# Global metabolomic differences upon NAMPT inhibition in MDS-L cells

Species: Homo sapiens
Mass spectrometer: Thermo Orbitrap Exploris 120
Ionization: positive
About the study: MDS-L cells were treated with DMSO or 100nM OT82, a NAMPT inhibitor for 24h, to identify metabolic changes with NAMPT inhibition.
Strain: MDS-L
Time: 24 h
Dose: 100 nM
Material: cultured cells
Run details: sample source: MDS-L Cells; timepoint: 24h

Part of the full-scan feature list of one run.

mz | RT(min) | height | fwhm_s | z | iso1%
68.993 | 0.03 | 2.8e5 | 1 | - | -
102.128 | 0.03 | 1.3e5 | 8 | - | -
186.987 | 0.03 | 2.8e4 | 4 | - | -
113.029 | 0.04 | 5.8e4 | 2 | - | -
167.999 | 0.04 | 2.7e5 | 2 | - | -
161.969 | 0.04 | 1.6e5 | 1 | - | -
282.910 | 0.04 | 1.5e5 | 6 | 1 | 15
87.505 | 0.04 | 5.4e4 | 3 | - | -
67.996 | 0.04 | 4.6e4 | 5 | - | -
143.959 | 0.05 | 1.9e5 | 5 | - | -
112.967 | 0.05 | 1.6e5 | 8 | - | -
241.884 | 0.05 | 1.2e5 | 7 | - | -
149.988 | 0.05 | 9.0e4 | 2 | - | -
72.937 | 0.05 | 4.1e4 | 4 | - | -
289.889 | 0.05 | 4.1e4 | 6 | - | -
224.465 | 0.05 | 3.5e4 | 6 | - | -
122.964 | 0.05 | 3.5e4 | 8 | - | -
138.480 | 0.05 | 1.9e5 | 6 | - | -
90.005 | 0.05 | 1.8e5 | 5 | - | -
119.029 | 0.05 | 1.2e5 | 2 | - | -
188.000 | 0.05 | 9.8e4 | 5 | - | -
155.975 | 0.05 | 9.4e4 | 6 | - | -
138.980 | 0.05 | 6.2e4 | 6 | - | -
119.014 | 0.05 | 4.8e4 | 2 | - | -
87.504 | 0.05 | 3.8e4 | 3 | - | -
290.913 | 0.05 | 3.7e4 | 5 | - | -
274.901 | 0.05 | 3.3e4 | 6 | - | -
155.967 | 0.05 | 3.1e4 | 6 | - | -
281.051 | 0.05 | 2.8e4 | 3 | - | -
89.008 | 0.06 | 3.9e5 | 7 | - | -
144.982 | 0.06 | 3.7e5 | 6 | 1 | 6
195.993 | 0.06 | 3.7e5 | 8 | - | -
200.000 | 0.06 | 1.7e5 | 5 | - | -
276.897 | 0.06 | 1.6e5 | 6 | - | -
114.964 | 0.06 | 1.3e5 | 6 | - | -
77.001 | 0.06 | 9.9e4 | 3 | - | -
170.488 | 0.06 | 9.3e4 | 2 | - | -
235.960 | 0.06 | 9.1e4 | 4 | - | -
117.530 | 0.06 | 8.6e4 | 4 | - | -
201.972 | 0.06 | 7.0e4 | 10 | - | -
78.500 | 0.06 | 6.8e4 | 3 | - | -
264.873 | 0.06 | 6.6e4 | 4 | - | -
211.941 | 0.06 | 6.4e4 | 7 | - | -
163.984 | 0.06 | 5.6e4 | 4 | - | -
127.972 | 0.06 | 4.9e4 | 5 | - | -
295.871 | 0.06 | 4.4e4 | 5 | - | -
248.901 | 0.06 | 4.2e4 | 5 | - | -
288.892 | 0.06 | 4.0e4 | 4 | - | -
190.988 | 0.06 | 3.7e4 | 3 | - | -
166.991 | 0.06 | 2.9e4 | 6 | - | -
318.792 | 0.06 | 2.7e4 | 3 | - | -
99.011 | 0.06 | 3.9e5 | 4 | - | -
90.007 | 0.06 | 3.8e5 | 5 | - | -
111.969 | 0.06 | 3.6e5 | 6 | - | -
105.520 | 0.06 | 2.9e5 | 6 | - | -
157.974 | 0.06 | 1.7e5 | 5 | - | -
181.988 | 0.06 | 1.3e5 | 6 | - | -
101.011 | 0.06 | 1.3e5 | 5 | - | -
86.006 | 0.06 | 1.0e5 | 4 | - | -
129.979 | 0.06 | 9.8e4 | 4 | - | -
318.887 | 0.06 | 9.4e4 | 4 | - | -
200.996 | 0.06 | 9.1e4 | 5 | - | -
177.980 | 0.06 | 7.8e4 | 3 | - | -
87.506 | 0.06 | 7.4e4 | 5 | - | -
331.916 | 0.06 | 7.4e4 | 2 | - | -
168.999 | 0.06 | 6.8e4 | 3 | - | -
89.011 | 0.06 | 6.8e4 | 6 | - | -
158.972 | 0.06 | 6.6e4 | 8 | - | -
179.493 | 0.06 | 5.5e4 | 7 | - | -
183.982 | 0.06 | 5.4e4 | 3 | - | -
286.892 | 0.06 | 5.4e4 | 3 | - | -
196.994 | 0.06 | 5.2e4 | 8 | - | -
277.860 | 0.06 | 4.8e4 | 5 | - | -
193.989 | 0.06 | 4.6e4 | 5 | - | -
177.477 | 0.06 | 4.0e4 | 3 | - | -
108.015 | 0.06 | 3.9e4 | 4 | - | -
96.515 | 0.06 | 3.9e4 | 2 | - | -
221.994 | 0.06 | 3.8e4 | 8 | - | -
303.921 | 0.06 | 3.4e4 | 7 | - | -
252.937 | 0.06 | 3.2e4 | 6 | - | -
182.496 | 0.06 | 3.0e4 | 3 | - | -
180.990 | 0.07 | 4.0e5 | 4 | 1 | 18
305.900 | 0.07 | 2.3e5 | 4 | - | -
107.020 | 0.07 | 2.3e5 | 4 | - | -
142.959 | 0.07 | 1.8e5 | 4 | 1 | 18
193.930 | 0.07 | 1.2e5 | 8 | - | -
110.519 | 0.07 | 1.0e5 | 5 | - | -
234.957 | 0.07 | 7.3e4 | 7 | - | -
111.530 | 0.07 | 6.4e4 | 5 | - | -
357.952 | 0.07 | 5.6e4 | 5 | - | -
191.001 | 0.07 | 5.5e4 | 4 | - | -
290.887 | 0.07 | 5.1e4 | 4 | - | -
78.500 | 0.07 | 4.8e4 | 3 | - | -
132.975 | 0.07 | 4.3e4 | 3 | - | -
106.022 | 0.07 | 4.3e4 | 3 | - | -
303.904 | 0.07 | 3.9e4 | 3 | - | -
213.946 | 0.07 | 3.9e4 | 3 | - | -
94.012 | 0.07 | 3.7e4 | 2 | - | -
153.959 | 0.07 | 3.6e4 | 10 | - | -
197.001 | 0.07 | 3.5e4 | 5 | - | -
282.883 | 0.07 | 3.4e4 | 3 | - | -
251.929 | 0.07 | 3.3e4 | 4 | - | -
299.913 | 0.07 | 3.2e4 | 2 | - | -
198.978 | 0.07 | 3.0e4 | 3 | - | -
119.517 | 0.07 | 3.0e4 | 6 | - | -
114.961 | 0.07 | 2.9e4 | 3 | - | -
359.819 | 0.07 | 2.8e4 | 2 | - | -
161.096 | 0.07 | 2.8e4 | 34 | - | -
109.023 | 0.07 | 4.7e5 | 4 | - | -
108.518 | 0.07 | 2.0e5 | 32 | - | -
140.962 | 0.07 | 1.9e5 | 6 | - | -
105.016 | 0.07 | 1.8e5 | 5 | - | -
110.520 | 0.07 | 1.6e5 | 4 | - | -
109.522 | 0.07 | 1.5e5 | 8 | - | -
328.915 | 0.07 | 1.3e5 | 3 | - | -
304.892 | 0.07 | 1.3e5 | 5 | - | -
172.006 | 0.07 | 1.2e5 | 6 | - | -
285.894 | 0.07 | 8.6e4 | 4 | - | -
160.970 | 0.07 | 7.6e4 | 5 | - | -
100.932 | 0.07 | 7.4e4 | 3 | - | -
184.485 | 0.07 | 7.0e4 | 9 | - | -
160.964 | 0.07 | 6.8e4 | 4 | - | -
127.979 | 0.07 | 5.5e4 | 3 | - | -
120.028 | 0.07 | 5.1e4 | 3 | - | -
121.966 | 0.07 | 4.8e4 | 4 | - | -
96.011 | 0.07 | 3.3e4 | 3 | - | -
142.956 | 0.07 | 3.3e4 | 4 | - | -
351.437 | 0.07 | 3.1e4 | 4 | - | -
277.905 | 0.07 | 3.1e4 | 4 | - | -
183.986 | 0.08 | 1.6e5 | 4 | - | -
152.995 | 0.08 | 1.5e5 | 4 | - | -
116.524 | 0.08 | 1.3e5 | 6 | - | -
271.917 | 0.08 | 8.0e4 | 4 | - | -
247.943 | 0.08 | 7.2e4 | 3 | - | -
73.065 | 0.08 | 6.2e4 | 3 | - | -
96.010 | 0.08 | 4.5e4 | 3 | - | -
173.978 | 0.08 | 3.9e4 | 6 | - | -
246.862 | 0.08 | 3.9e4 | 3 | - | -
117.538 | 0.08 | 3.2e4 | 3 | - | -
157.086 | 0.08 | 2.8e4 | 7 | - | -
75.100 | 0.08 | 2.7e4 | 5 | - | -
119.029 | 0.08 | 1.2e5 | 2 | - | -
125.964 | 0.08 | 6.2e4 | 4 | - | -
201.991 | 0.08 | 5.3e4 | 3 | - | -
101.060 | 0.08 | 5.2e4 | 10 | - | -
221.985 | 0.08 | 4.1e4 | 5 | - | -
318.908 | 0.08 | 3.9e4 | 4 | - | -
249.939 | 0.08 | 3.3e4 | 6 | - | -
336.803 | 0.08 | 3.0e4 | 3 | - | -
119.957 | 0.08 | 3.0e4 | 11 | - | -
354.932 | 0.08 | 2.8e4 | 3 | - | -
133.975 | 0.08 | 7.2e4 | 32 | - | -
155.991 | 0.08 | 6.0e4 | 5 | - | -
101.020 | 0.08 | 5.9e4 | 5 | - | -
119.536 | 0.08 | 3.5e4 | 4 | - | -
456.168 | 0.09 | 6.8e4 | 6 | - | -
69.495 | 0.09 | 3.5e4 | 5 | - | -
92.014 | 0.09 | 3.2e4 | 5 | - | -
109.524 | 0.09 | 4.2e4 | 6 | - | -
519.140 | 0.09 | 3.3e4 | 3 | - | -
150.996 | 0.09 | 3.2e4 | 5 | - | -
131.162 | 0.09 | 3.0e4 | 31 | - | -
212.957 | 0.09 | 2.7e4 | 2 | - | -
156.991 | 0.10 | 1.7e5 | 2 | - | -
299.079 | 0.10 | 4.0e4 | 4 | - | -
94.012 | 0.10 | 3.1e4 | 5 | - | -
88.004 | 0.10 | 8.0e4 | 31 | - | -
133.927 | 0.10 | 3.5e4 | 5 | - | -
156.102 | 0.10 | 2.9e4 | 5 | - | -
224.063 | 0.11 | 3.5e4 | 12 | - | -
153.993 | 0.11 | 3.0e4 | 6 | - | -
279.159 | 0.11 | 3.0e4 | 4 | - | -
108.015 | 0.11 | 3.8e4 | 1 | - | -
170.961 | 0.11 | 3.2e4 | 10 | - | -
129.055 | 0.12 | 6.3e4 | 10 | - | -
74.060 | 0.12 | 4.2e4 | 5 | - | -
240.952 | 0.12 | 3.1e4 | 2 | - | -
91.025 | 0.12 | 2.8e4 | 3 | - | -
143.959 | 0.12 | 1.2e5 | 2 | - | -
165.983 | 0.12 | 1.1e5 | 16 | - | -
91.009 | 0.14 | 5.3e4 | 4 | - | -
112.520 | 0.15 | 1.0e5 | 4 | - | -
191.001 | 0.15 | 3.2e4 | 3 | - | -
143.959 | 0.15 | 1.3e5 | 28 | - | -
89.002 | 0.16 | 3.9e4 | 9 | - | -
161.970 | 0.16 | 1.4e5 | 31 | - | -
79.498 | 0.16 | 5.1e4 | 8 | - | -
95.044 | 0.17 | 2.8e4 | 6 | - | -
112.520 | 0.17 | 7.4e4 | 2 | - | -
91.508 | 0.17 | 3.1e4 | 5 | - | -
92.006 | 0.17 | 2.7e4 | 3 | - | -
68.993 | 0.18 | 2.2e5 | 2 | - | -
101.012 | 0.18 | 1.1e5 | 5 | - | -
78.999 | 0.18 | 9.4e4 | 28 | - | -
99.034 | 0.18 | 4.9e4 | 9 | - | -
179.991 | 0.18 | 2.8e4 | 30 | - | -
243.159 | 0.18 | 2.7e4 | 28 | - | -
115.964 | 0.19 | 3.0e5 | 6 | - | -
113.030 | 0.20 | 4.8e4 | 9 | - | -
190.993 | 0.20 | 3.1e4 | 15 | - | -
140.071 | 0.21 | 2.7e4 | 28 | - | -
95.044 | 0.21 | 3.0e4 | 6 | - | -
133.068 | 0.21 | 2.9e4 | 30 | - | -
112.520 | 0.22 | 7.2e4 | 3 | - | -
273.892 | 0.22 | 6.7e4 | 2 | - | -
291.378 | 0.22 | 4.2e4 | 2 | - | -
254.378 | 0.22 | 3.4e4 | 1 | - | -
115.964 | 0.24 | 2.8e5 | 22 | - | -
118.029 | 0.24 | 3.3e4 | 24 | - | -
68.993 | 0.25 | 2.0e5 | 5 | - | -
112.520 | 0.25 | 7.0e4 | 3 | - | -
149.956 | 0.26 | 2.3e5 | 24 | - | -
303.884 | 0.26 | 2.2e5 | 14 | - | -
292.376 | 0.26 | 1.7e5 | 1 | - | -
255.376 | 0.26 | 1.5e5 | 1 | - | -
266.884 | 0.26 | 1.3e5 | 2 | - | -
259.402 | 0.26 | 5.6e4 | 3 | - | -
119.029 | 0.26 | 5.2e4 | 6 | - | -
270.910 | 0.26 | 4.1e4 | 6 | - | -
175.942 | 0.26 | 3.8e4 | 4 | - | -
283.370 | 0.26 | 3.5e4 | 13 | - | -
265.886 | 0.26 | 3.2e4 | 2 | - | -
278.897 | 0.26 | 3.0e4 | 26 | - | -
184.961 | 0.26 | 7.7e4 | 24 | - | -
217.003 | 0.26 | 5.3e4 | 24 | - | -
85.065 | 0.27 | 2.8e4 | 23 | - | -
87.506 | 0.28 | 2.7e4 | 9 | - | -
129.055 | 0.29 | 6.5e4 | 14 | - | -
120.027 | 0.29 | 6.0e4 | 8 | - | -
80.050 | 0.29 | 2.7e4 | 14 | - | -
163.940 | 0.29 | 4.8e4 | 16 | - | -
101.060 | 0.29 | 4.6e4 | 5 | - | -
175.955 | 0.30 | 3.5e4 | 32 | - | -
112.520 | 0.31 | 6.4e4 | 3 | - | -
120.027 | 0.31 | 4.9e4 | 1 | - | -
254.378 | 0.31 | 3.7e4 | 6 | - | -
231.916 | 0.31 | 3.5e4 | 6 | - | -
148.958 | 0.31 | 3.4e4 | 5 | - | -
79.520 | 0.31 | 3.3e4 | 2 | - | -
201.008 | 0.31 | 3.0e4 | 26 | - | -
246.370 | 0.31 | 2.8e4 | 7 | - | -
120.027 | 0.32 | 5.2e4 | 1 | - | -
261.891 | 0.33 | 3.9e4 | 5 | - | -
175.977 | 0.33 | 3.5e4 | 24 | - | -
120.028 | 0.34 | 5.3e4 | 3 | - | -
112.021 | 0.34 | 3.2e4 | 2 | - | -
284.911 | 0.34 | 3.1e4 | 27 | - | -
119.029 | 0.34 | 3.0e4 | 2 | - | -
112.520 | 0.35 | 7.6e4 | 2 | - | -
169.977 | 0.35 | 2.7e4 | 27 | - | -
141.091 | 0.36 | 2.9e4 | 26 | - | -
128.971 | 0.36 | 3.1e4 | 16 | - | -
172.996 | 0.37 | 2.8e4 | 1 | - | -
109.101 | 0.37 | 2.9e4 | 9 | - | -
173.080 | 0.38 | 2.7e4 | 3 | - | -
190.988 | 0.39 | 2.8e4 | 29 | - | -
156.066 | 0.39 | 3.1e4 | 31 | - | -
101.060 | 0.40 | 4.9e4 | 13 | - | -
258.887 | 0.41 | 4.4e4 | 17 | - | -
173.081 | 0.41 | 2.7e4 | 3 | - | -
197.992 | 0.41 | 2.9e4 | 22 | - | -
191.001 | 0.43 | 2.7e4 | 4 | - | -
101.011 | 0.44 | 9.6e4 | 5 | - | -
131.082 | 0.44 | 2.9e4 | 20 | - | -
227.983 | 0.44 | 4.4e4 | 12 | - | -
169.998 | 0.44 | 4.2e4 | 24 | - | -
129.979 | 0.44 | 2.8e4 | 13 | - | -
146.982 | 0.44 | 2.8e4 | 19 | - | -
265.886 | 0.44 | 2.7e4 | 3 | - | -
112.520 | 0.44 | 7.2e4 | 2 | - | -
80.050 | 0.45 | 2.9e4 | 16 | - | -
177.975 | 0.45 | 3.0e4 | 10 | - | -
154.086 | 0.45 | 2.7e4 | 11 | - | -
101.012 | 0.46 | 9.5e4 | 3 | - | -
174.957 | 0.46 | 5.4e4 | 32 | - | -
110.522 | 0.46 | 1.5e5 | 8 | - | -
82.022 | 0.46 | 5.0e4 | 4 | - | -
112.021 | 0.46 | 3.5e4 | 5 | - | -
77.500 | 0.47 | 2.8e4 | 9 | - | -
97.534 | 0.47 | 3.1e4 | 25 | - | -
112.520 | 0.48 | 6.4e4 | 4 | - | -
120.027 | 0.48 | 5.6e4 | 8 | - | -
301.888 | 0.48 | 3.0e4 | 14 | - | -
246.370 | 0.48 | 2.7e4 | 2 | - | -
254.949 | 0.50 | 1.1e5 | 23 | - | -
172.996 | 0.50 | 2.8e4 | 3 | - | -
138.055 | 0.51 | 3.2e4 | 8 | - | -
236.939 | 0.52 | 2.2e5 | 25 | - | -
174.977 | 0.52 | 5.1e4 | 22 | - | -
117.935 | 0.52 | 3.9e4 | 24 | - | -
264.381 | 0.52 | 3.9e4 | 14 | - | -
189.008 | 0.52 | 3.0e4 | 11 | - | -
91.028 | 0.52 | 1.5e5 | 33 | - | -
98.016 | 0.52 | 3.6e4 | 5 | - | -
159.962 | 0.53 | 9.2e4 | 26 | - | -
186.993 | 0.53 | 9.0e4 | 25 | - | -
187.960 | 0.53 | 4.8e4 | 24 | - | -
159.965 | 0.54 | 1.2e5 | 26 | - | -
112.520 | 0.54 | 7.4e4 | 2 | - | -
208.944 | 0.54 | 5.4e4 | 24 | - | -
119.029 | 0.54 | 3.5e4 | 4 | - | -
331.885 | 0.54 | 3.0e4 | 13 | - | -
187.957 | 0.54 | 2.8e4 | 28 | - | -
129.055 | 0.55 | 6.1e4 | 6 | - | -
159.065 | 0.55 | 3.0e4 | 30 | - | -
86.060 | 0.55 | 2.8e4 | 20 | - | -
481.818 | 0.56 | 3.9e4 | 6 | - | -
240.449 | 0.56 | 3.6e4 | 3 | - | -
138.480 | 0.56 | 3.5e4 | 3 | - | -
484.828 | 0.56 | 2.9e4 | 5 | - | -
114.972 | 0.56 | 3.2e5 | 25 | - | -
204.967 | 0.56 | 1.2e5 | 26 | - | -
300.645 | 0.56 | 1.2e5 | 3 | 2 | 26
199.434 | 0.56 | 5.3e4 | 2 | - | -
317.900 | 0.56 | 4.8e4 | 8 | - | -
254.378 | 0.56 | 3.6e4 | 5 | - | -
299.889 | 0.56 | 3.4e4 | 6 | - | -
116.524 | 0.56 | 3.2e4 | 6 | - | -
107.518 | 0.56 | 2.8e4 | 4 | - | -
200.766 | 0.57 | 3.6e5 | 3 | 3 | 28
263.146 | 0.57 | 2.9e5 | 6 | 1 | 9
485.812 | 0.57 | 2.1e5 | 6 | 1 | 24
176.092 | 0.57 | 1.3e5 | 3 | - | -
308.134 | 0.57 | 7.4e4 | 3 | - | -
220.111 | 0.57 | 5.7e4 | 1 | - | -
194.762 | 0.57 | 4.9e4 | 3 | - | -
291.640 | 0.57 | 1.4e5 | 2 | 2 | 27
188.759 | 0.57 | 5.7e4 | 2 | - | -
155.993 | 0.57 | 2.7e4 | 3 | - | -
156.966 | 0.57 | 2.4e5 | 25 | - | -
467.801 | 0.57 | 2.2e5 | 4 | - | -
94.545 | 0.57 | 1.5e5 | 1 | - | -
110.522 | 0.57 | 1.3e5 | 7 | - | -
490.818 | 0.57 | 3.0e4 | 6 | - | -
250.960 | 0.58 | 6.3e4 | 2 | - | -
270.887 | 0.58 | 3.5e4 | 8 | - | -
179.991 | 0.58 | 3.2e4 | 1 | - | -
228.232 | 0.58 | 2.9e4 | 13 | - | -
123.040 | 0.58 | 3.5e5 | 2 | 1 | 14
95.044 | 0.58 | 2.9e5 | 2 | - | -
94.546 | 0.58 | 2.6e5 | 2 | - | -
74.531 | 0.58 | 2.2e5 | 2 | - | -
74.032 | 0.58 | 1.9e5 | 1 | - | -
152.036 | 0.58 | 1.6e5 | 2 | - | -
343.145 | 0.58 | 1.6e5 | 2 | 2 | 31
94.547 | 0.58 | 1.5e5 | 2 | - | -
130.017 | 0.58 | 8.4e4 | 2 | - | -
71.529 | 0.58 | 8.2e4 | 2 | - | -
255.939 | 0.58 | 5.8e4 | 2 | - | -
103.053 | 0.58 | 5.5e4 | 2 | - | -
103.552 | 0.58 | 5.5e4 | 2 | - | -
465.806 | 0.58 | 4.6e4 | 5 | - | -
168.051 | 0.58 | 3.8e4 | 1 | - | -
97.053 | 0.58 | 3.1e4 | 2 | - | -
118.035 | 0.58 | 2.8e4 | 2 | - | -
74.032 | 0.59 | 2.4e5 | 2 | - | -
110.009 | 0.59 | 2.3e5 | 2 | 1 | 15
65.073 | 0.59 | 2.3e5 | 3 | - | -
96.553 | 0.59 | 2.0e5 | 2 | - | -
100.025 | 0.59 | 1.6e5 | 2 | - | -
91.543 | 0.59 | 1.5e5 | 2 | - | -
275.889 | 0.59 | 1.5e5 | 23 | - | -
72.028 | 0.59 | 9.2e4 | 2 | - | -
89.545 | 0.59 | 8.9e4 | 2 | - | -
91.045 | 0.59 | 8.2e4 | 2 | - | -
508.828 | 0.59 | 6.9e4 | 6 | - | -
82.014 | 0.59 | 6.0e4 | 2 | - | -
244.947 | 0.59 | 5.9e4 | 2 | - | -
252.886 | 0.59 | 5.0e4 | 8 | - | -
483.817 | 0.59 | 4.4e4 | 6 | - | -
238.431 | 0.59 | 4.3e4 | 6 | - | -
71.531 | 0.59 | 3.3e4 | 1 | - | -
242.000 | 0.59 | 3.1e4 | 1 | - | -
449.791 | 0.59 | 2.8e4 | 7 | - | -
102.553 | 0.59 | 3.4e5 | 2 | - | -
102.115 | 0.59 | 1.6e5 | 4 | - | -
132.077 | 0.59 | 1.1e5 | 2 | - | -
84.038 | 0.59 | 1.0e5 | 2 | - | -
101.012 | 0.59 | 7.9e4 | 2 | - | -
141.051 | 0.59 | 6.4e4 | 2 | - | -
146.030 | 0.59 | 6.1e4 | 2 | - | -
169.046 | 0.59 | 5.8e4 | 2 | - | -
466.818 | 0.59 | 4.6e4 | 7 | - | -
85.045 | 0.59 | 4.6e4 | 1 | - | -
468.802 | 0.59 | 4.5e4 | 4 | - | -
103.055 | 0.59 | 4.4e4 | 2 | - | -
135.945 | 0.59 | 3.5e4 | 24 | - | -
234.430 | 0.59 | 2.9e4 | 2 | - | -
112.112 | 0.60 | 2.4e5 | 4 | 1 | 9
93.602 | 0.60 | 2.0e5 | 3 | - | -
85.089 | 0.60 | 1.4e5 | 3 | - | -
248.090 | 0.60 | 3.4e4 | 2 | - | -
103.050 | 0.60 | 3.2e4 | 2 | - | -
305.148 | 0.60 | 3.1e5 | 1 | - | -
208.087 | 0.60 | 7.3e4 | 1 | - | -
133.097 | 0.60 | 5.2e4 | 2 | - | -
101.060 | 0.60 | 5.1e4 | 2 | - | -
147.113 | 0.61 | 1.3e5 | 2 | - | -
304.894 | 0.61 | 3.6e5 | 2 | - | -
204.957 | 0.61 | 2.7e5 | 2 | - | -
